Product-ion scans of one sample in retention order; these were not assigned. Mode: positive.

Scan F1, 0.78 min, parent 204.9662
Mass	I
189.080	162
188.069	1000
186.953	51
162.971	72
156.073	53
149.017	46
146.057	118
144.077	54
144.044	52
128.950	66

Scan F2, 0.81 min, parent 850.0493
Mass	I
850.039	360
809.006	186
807.996	1000
675.969	187
563.972	68
451.946	64
431.946	66
359.935	55
319.942	146
154.988	53

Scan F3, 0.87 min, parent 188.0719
Mass	I
188.073	1000
181.952	249
170.059	216
163.934	216
146.060	751
126.098	204
81.017	245

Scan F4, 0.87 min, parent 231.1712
Mass	I
231.167	1000
213.115	182
210.924	132
171.087	261
153.087	154
132.102	206

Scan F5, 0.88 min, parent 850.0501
Mass	I
850.041	694
809.007	169
808.005	1000
675.979	205
543.946	142
523.941	54
319.934	51
317.933	92
299.934	96
227.925	66

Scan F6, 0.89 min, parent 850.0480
Mass	I
850.041	346
810.002	65
809.003	165
808.002	1000
675.977	134
563.966	47
543.962	73
451.955	60
320.928	40
227.928	35

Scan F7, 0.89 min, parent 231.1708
Mass	I
231.174	1000
223.102	77
214.972	92
214.118	97
213.157	96
169.162	81
167.922	64
158.008	129
155.027	99

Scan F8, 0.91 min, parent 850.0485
Mass	I
850.044	431
808.990	165
808.001	1000
695.992	36
675.984	198
543.965	90
452.947	65
451.957	33
320.931	38
236.965	32

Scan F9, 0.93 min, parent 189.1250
Mass	I
172.138	484
171.102	247
170.060	587
167.983	649
146.060	247
142.065	660
132.104	247
129.088	670
118.067	1000
114.968	598

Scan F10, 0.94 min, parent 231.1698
Mass	I
231.167	1000
215.097	82
202.967	97
201.985	106
195.104	81
194.091	92

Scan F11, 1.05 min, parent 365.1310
Mass	I
363.168	660
346.167	433
343.884	423
323.215	423
319.146	412
301.143	392
295.072	402
233.083	1000
231.134	546
209.073	536

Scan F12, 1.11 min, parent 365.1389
Mass	I
365.136	1000
337.166	119
303.088	113
299.128	198
281.131	116
249.149	212
245.094	102
223.093	195
222.106	150
133.083	158

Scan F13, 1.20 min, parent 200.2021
Mass	I
200.204	1000
183.098	230
158.962	157
155.075	178

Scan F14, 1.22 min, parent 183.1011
Mass	I
183.099	1000
177.977	113
160.966	139
159.970	410
143.964	123
141.967	227
119.083	131
97.967	180
96.969	121
85.058	121

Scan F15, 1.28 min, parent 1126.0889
Mass	I
943.993	28
923.033	47
922.014	262
789.982	33
521.934	27
311.175	26
206.103	171
205.097	1000
189.079	36
188.072	325

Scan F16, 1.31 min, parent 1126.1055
Mass	I
943.996	40
923.008	61
921.999	302
565.974	34
321.950	25
206.100	82
205.095	1000
190.074	21
189.069	22
188.069	565

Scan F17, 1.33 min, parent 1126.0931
Mass	I
923.987	31
923.007	60
922.006	344
789.987	35
206.103	98
205.098	1000
189.074	117
188.072	569
160.088	22
159.090	32

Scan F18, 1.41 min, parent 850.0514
Mass	I
850.055	198
809.008	105
808.001	1000
675.992	116
655.973	73
563.978	87
543.958	74
523.965	55
449.988	51
359.950	57

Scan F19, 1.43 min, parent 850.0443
Mass	I
850.050	303
808.999	158
808.003	1000
675.984	92
655.978	92
583.973	94
563.987	57
451.942	53
339.941	49
236.962	62

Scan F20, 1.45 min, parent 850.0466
Mass	I
850.044	632
810.014	40
809.009	240
808.000	1000
675.986	127
635.966	69
563.954	46
543.969	57
383.947	38
319.930	61

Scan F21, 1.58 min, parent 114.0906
Mass	I
114.093	1000
109.961	134

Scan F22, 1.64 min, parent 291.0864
Mass	I
291.090	1000
289.140	291
205.084	253
195.142	369
171.123	299
165.053	357
161.059	203
147.036	237
139.038	519
123.044	784

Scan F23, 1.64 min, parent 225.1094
Mass	I
217.971	552
203.004	707
165.959	552
137.097	1000

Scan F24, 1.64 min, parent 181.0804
Mass	I
181.082	1000
159.967	350
139.076	95
137.850	52
113.958	224

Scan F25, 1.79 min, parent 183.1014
Mass	I
177.982	145
167.100	140
166.054	212
165.087	487
159.968	1000
158.963	168
155.980	158
148.981	122
123.088	145
114.968	145

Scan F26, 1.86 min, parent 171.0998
Mass	I
171.101	1000
171.069	150
170.085	61

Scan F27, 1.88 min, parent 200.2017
Mass	I
200.198	1000
183.114	188
183.047	165
179.111	90
163.071	180
158.124	142
126.969	162
125.060	142
111.043	95
107.951	188

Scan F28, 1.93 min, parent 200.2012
Mass	I
186.054	189
183.109	651
181.161	839
181.083	1000
159.969	339
141.090	415
91.055	472

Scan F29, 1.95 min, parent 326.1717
Mass	I
326.172	1000
309.237	98
285.278	143
284.142	61
281.144	59
280.165	369
212.064	70
211.054	72
203.099	56
125.030	65

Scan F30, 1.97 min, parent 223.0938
Mass	I
207.071	659
204.189	511
202.014	523
182.986	636
144.051	625
136.928	625
97.029	1000

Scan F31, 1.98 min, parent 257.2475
Mass	I
239.034	872
238.242	1000
238.217	872
197.118	577
196.179	500
195.028	667
135.119	769
103.072	141

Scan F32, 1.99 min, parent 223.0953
Mass	I
223.093	1000
178.091	218
97.990	188

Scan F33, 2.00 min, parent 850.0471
Mass	I
850.041	432
809.011	166
808.000	1000
676.993	41
675.982	188
583.966	43
563.973	72
431.091	51
348.974	51
319.938	107

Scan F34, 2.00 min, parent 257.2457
Mass	I
233.036	488
198.122	638
174.153	638
165.092	888
164.160	575
153.091	912
117.089	688
89.059	1000

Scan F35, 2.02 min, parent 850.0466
Mass	I
850.056	220
809.008	154
808.001	1000
675.982	106
583.970	89
563.964	81
431.941	73
403.943	60
317.948	53
299.920	69

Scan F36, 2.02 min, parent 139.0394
Mass	I
139.040	1000

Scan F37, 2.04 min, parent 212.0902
Mass	I
212.087	1000
195.121	171
169.127	174
163.074	224
155.105	191
149.054	212
144.001	300
125.989	238
113.019	194
95.049	165

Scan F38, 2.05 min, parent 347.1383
Mass	I
328.205	231
322.156	146
319.068	135
306.022	135
293.121	326
185.080	1000
181.088	137
170.056	133
153.053	368
125.058	220

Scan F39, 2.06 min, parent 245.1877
Mass	I
245.184	713
211.129	120
187.109	143
153.096	292
132.105	202
132.071	106
132.029	1000
127.075	98
107.085	104
86.095	545

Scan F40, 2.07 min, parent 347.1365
Mass	I
311.121	76
278.092	70
211.854	82
198.189	75
193.048	93
187.097	68
186.086	148
185.079	1000
163.151	82
140.028	69

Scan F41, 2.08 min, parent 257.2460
Mass	I
257.244	1000
239.117	121
238.223	74
233.071	60
219.048	113
213.063	76
139.033	144
121.100	103
94.072	152

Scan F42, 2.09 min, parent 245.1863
Mass	I
245.189	1000
230.139	111
227.132	169
211.133	128
203.117	102
187.070	117
182.055	125
167.110	146
132.029	169
86.096	423

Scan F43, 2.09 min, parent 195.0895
Mass	I
195.088	1000
172.976	63
167.069	92
166.991	146
138.066	118

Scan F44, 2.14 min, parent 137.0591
Mass	I
137.061	1000
129.056	159

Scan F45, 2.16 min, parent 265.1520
Mass	I
225.909	712
225.116	973
206.087	192
197.072	630
193.105	534
185.070	206
181.090	1000
125.096	630
121.081	918

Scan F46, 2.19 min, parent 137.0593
Mass	I
137.059	1000
109.029	146

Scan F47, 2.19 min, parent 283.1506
Mass	I
283.154	1000
281.112	283
267.169	121
265.144	204
243.230	137
195.170	108
167.108	129
129.094	118
122.042	123
97.099	107

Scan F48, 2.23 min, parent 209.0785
Mass	I
209.079	1000
193.092	213
191.116	79
181.949	222
178.064	229
134.075	98

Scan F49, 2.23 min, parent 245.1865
Mass	I
245.189	1000
243.194	191
229.138	132
211.127	316
198.142	123
176.114	137
165.127	157
123.075	184
109.104	140
86.096	277

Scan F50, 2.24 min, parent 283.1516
Mass	I
283.149	1000
281.158	120
267.157	123
265.258	206
265.144	252
246.123	130
243.223	201
205.090	191
87.046	154
86.097	177

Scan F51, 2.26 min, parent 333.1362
Mass	I
243.124	97
212.072	118
205.099	107
188.104	91
188.072	1000
178.055	110
167.071	384
149.060	302
137.061	460
105.029	113

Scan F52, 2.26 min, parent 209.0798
Mass	I
209.079	1000
191.154	73
191.076	51
190.118	106
178.069	178
121.025	95

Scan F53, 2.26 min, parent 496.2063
Mass	I
347.140	88
317.123	131
299.110	105
281.106	207
253.101	87
227.089	127
223.095	111
209.080	280
185.079	1000
170.056	112

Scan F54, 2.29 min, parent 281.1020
Mass	I
279.193	553
279.121	1000
277.032	563
265.137	932
259.026	631
239.094	787
221.076	796
184.072	689
134.973	553
116.072	621

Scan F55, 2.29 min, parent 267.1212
Mass	I
249.112	1000
243.062	495
225.053	458
211.088	514
207.095	486
183.098	570
153.037	645
111.118	523
105.875	458
93.071	934

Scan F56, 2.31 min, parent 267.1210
Mass	I
267.119	1000
250.114	231
249.122	255
249.105	406
239.161	195
204.071	201
187.073	384
179.000	270
175.080	189
168.037	198

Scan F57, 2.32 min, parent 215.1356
Mass	I
215.134	1000
195.027	156
157.112	146
155.110	241
98.060	161
97.099	126

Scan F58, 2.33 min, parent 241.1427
Mass	I
241.141	1000
239.132	167
225.148	161
197.125	200
181.086	95
167.102	188
161.097	116
132.099	121
131.110	142
125.058	119

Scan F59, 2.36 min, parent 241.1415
Mass	I
241.140	1000
223.149	103
207.142	109
207.105	148
189.127	134
184.071	101
181.086	109
163.079	127
132.105	123
128.039	119

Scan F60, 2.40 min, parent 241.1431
Mass	I
241.144	1000
207.104	293
205.204	271
183.066	221
155.107	243
153.132	205
130.067	293
109.102	205
101.062	297
97.097	281

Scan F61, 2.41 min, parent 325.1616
Mass	I
325.160	1000
323.145	519
285.286	265
281.203	150
265.100	218
263.124	169
237.103	157
127.072	171
125.051	167
111.111	164

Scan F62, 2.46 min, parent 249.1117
Mass	I
232.134	883
231.121	647
204.082	638
203.067	755
191.107	598
184.053	971
175.072	618
149.059	618
129.075	1000
107.048	667

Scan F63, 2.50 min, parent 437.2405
Mass	I
437.235	1000
421.181	43
355.051	51
351.131	48
303.079	94
288.221	61
284.155	57
284.101	46
251.125	79
222.133	59

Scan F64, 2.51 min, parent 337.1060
Mass	I
337.105	1000
321.154	60
279.148	48
224.120	53
223.059	58
212.057	48
175.116	66
171.110	82
167.083	58
126.087	57

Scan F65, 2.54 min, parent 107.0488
Mass	I
107.052	1000
91.057	157

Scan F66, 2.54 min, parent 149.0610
Mass	I
149.058	1000
121.061	62
107.050	259
105.034	58

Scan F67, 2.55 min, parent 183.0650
Mass	I
183.067	1000
170.058	162
165.077	147
159.967	201
155.069	165
149.984	124
146.938	129
141.047	191
123.044	273
95.051	204

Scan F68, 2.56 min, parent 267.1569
Mass	I
267.157	1000
251.116	20
250.118	131
249.149	61
249.113	387
237.113	21
222.161	25
207.141	20
159.065	18
145.104	19

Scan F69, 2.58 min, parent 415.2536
Mass	I
415.249	1000
413.218	429
367.202	385
337.119	385
243.091	312
177.115	873
160.055	327
150.058	405
133.086	742
115.041	307

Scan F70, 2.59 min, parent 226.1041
Mass	I
226.105	1000
209.154	357
209.084	108
185.079	117
153.090	202
143.143	108
113.021	175
109.064	115
95.084	112
83.050	138

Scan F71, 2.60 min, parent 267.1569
Mass	I
267.156	1000
250.115	49
249.113	296
231.119	25
219.099	16
207.103	13
206.095	13
172.126	13
167.100	14
131.083	20

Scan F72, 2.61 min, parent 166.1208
Mass	I
166.121	1000
143.007	269
136.048	119
124.089	317
107.087	231

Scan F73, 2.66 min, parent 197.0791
Mass	I
197.080	1000
136.076	155

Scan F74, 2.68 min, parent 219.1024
Mass	I
191.106	402
190.090	460
189.095	1000
174.067	443
173.099	397
170.081	391
160.084	339
153.074	362
150.015	316
149.135	322

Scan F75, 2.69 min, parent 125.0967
Mass	I
125.095	1000
98.107	116
97.107	109

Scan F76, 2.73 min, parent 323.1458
Mass	I
323.149	1000
307.146	160
305.145	231
265.153	176
251.139	218
251.106	156
242.070	173
224.131	156
196.083	142
181.058	158

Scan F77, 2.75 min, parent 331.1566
Mass	I
313.142	1000
312.086	330
311.123	392
287.120	471
237.089	366
219.078	335
211.077	458
208.164	335
189.096	330
149.061	608

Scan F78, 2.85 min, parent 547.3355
Mass	I
545.193	566
459.275	270
309.187	265
307.157	262
293.122	157
285.126	253
283.150	258
250.117	173
177.113	1000
133.083	530

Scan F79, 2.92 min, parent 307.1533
Mass	I
307.150	1000
271.155	133
249.104	157
189.096	150
184.081	128
169.085	207
167.070	159
165.090	176
161.105	139
149.135	132

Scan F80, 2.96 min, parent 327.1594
Mass	I
327.155	1000
325.158	129
296.136	171
295.134	412
291.180	141
286.279	135
267.157	150
163.077	424
137.056	172
133.067	145

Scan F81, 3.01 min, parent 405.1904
Mass	I
403.306	125
387.185	331
219.093	125
206.076	120
193.088	214
175.096	131
167.069	1000
163.073	240
161.058	150
109.066	128

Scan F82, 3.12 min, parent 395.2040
Mass	I
395.200	1000
393.218	187
393.188	243
379.212	79
378.201	82
377.186	74
237.077	80
219.083	77
183.103	125
165.056	74

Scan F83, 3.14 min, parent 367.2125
Mass	I
367.207	1000
365.239	94
365.179	191
365.135	136
335.172	88
309.162	155
251.123	107
191.117	97
177.090	91
85.062	90

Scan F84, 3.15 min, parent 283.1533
Mass	I
283.150	1000
245.153	100
219.095	115
183.109	123
182.058	115
165.094	134
125.129	106
111.084	126
110.060	105
107.085	106

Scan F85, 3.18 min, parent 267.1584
Mass	I
267.156	1000
249.146	309
247.145	75
239.128	67
226.072	67
209.117	235
207.146	86
190.132	69
147.121	89
85.096	62

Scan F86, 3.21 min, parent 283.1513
Mass	I
281.172	539
266.139	627
253.090	1000
243.229	784
241.227	735
237.153	607
229.160	970
221.052	549
181.155	520
109.023	529

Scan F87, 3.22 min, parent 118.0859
Mass	I
118.088	1000
118.061	137

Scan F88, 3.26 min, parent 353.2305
Mass	I
353.229	1000
351.217	147
351.173	195
336.217	102
336.183	79
335.224	181
333.196	81
308.220	109
293.168	156
173.138	88

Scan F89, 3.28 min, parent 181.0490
Mass	I
181.048	1000
171.060	126
159.970	59
137.109	92
130.988	91

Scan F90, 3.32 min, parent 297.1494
Mass	I
297.145	582
295.176	256
279.142	1000
251.105	246
241.073	271
237.084	386
223.077	262
192.988	246
177.169	320
133.064	706

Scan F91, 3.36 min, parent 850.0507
Mass	I
850.045	318
809.021	130
807.996	1000
695.972	59
675.981	216
656.975	56
655.980	58
563.967	133
523.951	59
109.064	49

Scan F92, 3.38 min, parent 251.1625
Mass	I
233.112	666
223.082	934
215.023	534
195.128	666
175.112	689
155.107	666
146.106	789
139.995	722
119.084	500
99.082	1000

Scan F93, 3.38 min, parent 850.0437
Mass	I
850.050	429
809.985	61
809.000	167
808.000	1000
675.978	120
431.949	52
411.939	59
246.928	54
245.936	68
229.154	56

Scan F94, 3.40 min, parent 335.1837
Mass	I
333.184	488
333.149	418
330.092	395
319.123	403
317.207	481
273.131	519
224.125	511
185.131	403
181.048	1000
176.070	574

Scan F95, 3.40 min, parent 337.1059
Mass	I
337.109	1000
335.186	664
247.098	129
222.085	151
221.081	136
203.151	121
146.096	124
124.055	123
123.067	112
96.047	132

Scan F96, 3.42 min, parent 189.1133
Mass	I
189.115	1000
175.090	145
171.099	213
157.084	136
143.106	133
95.083	57

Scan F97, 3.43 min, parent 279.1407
Mass	I
279.140	1000
261.184	170
237.102	166
237.057	134
232.173	533
225.094	286
211.072	286
199.078	260
109.076	182
103.056	156

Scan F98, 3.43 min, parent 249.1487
Mass	I
249.145	1000
233.077	86
210.124	90
204.134	52
191.147	70
165.093	90
111.082	68
109.101	58

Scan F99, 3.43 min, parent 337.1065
Mass	I
337.106	1000
335.181	667
321.173	166
303.191	135
237.154	145
221.088	122
181.085	115
177.100	130
164.078	102
114.090	104

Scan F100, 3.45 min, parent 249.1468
Mass	I
249.149	1000
233.083	209
232.144	35
230.146	73
166.131	152
162.100	106
124.088	120
109.064	147

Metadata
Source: Homo sapiens
Acquired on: maXis
Preparation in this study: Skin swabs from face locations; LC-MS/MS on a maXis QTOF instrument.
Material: facial skin swab
Treatment: Colgate facial cleanser
Time: day 14, 24 hours after use
Data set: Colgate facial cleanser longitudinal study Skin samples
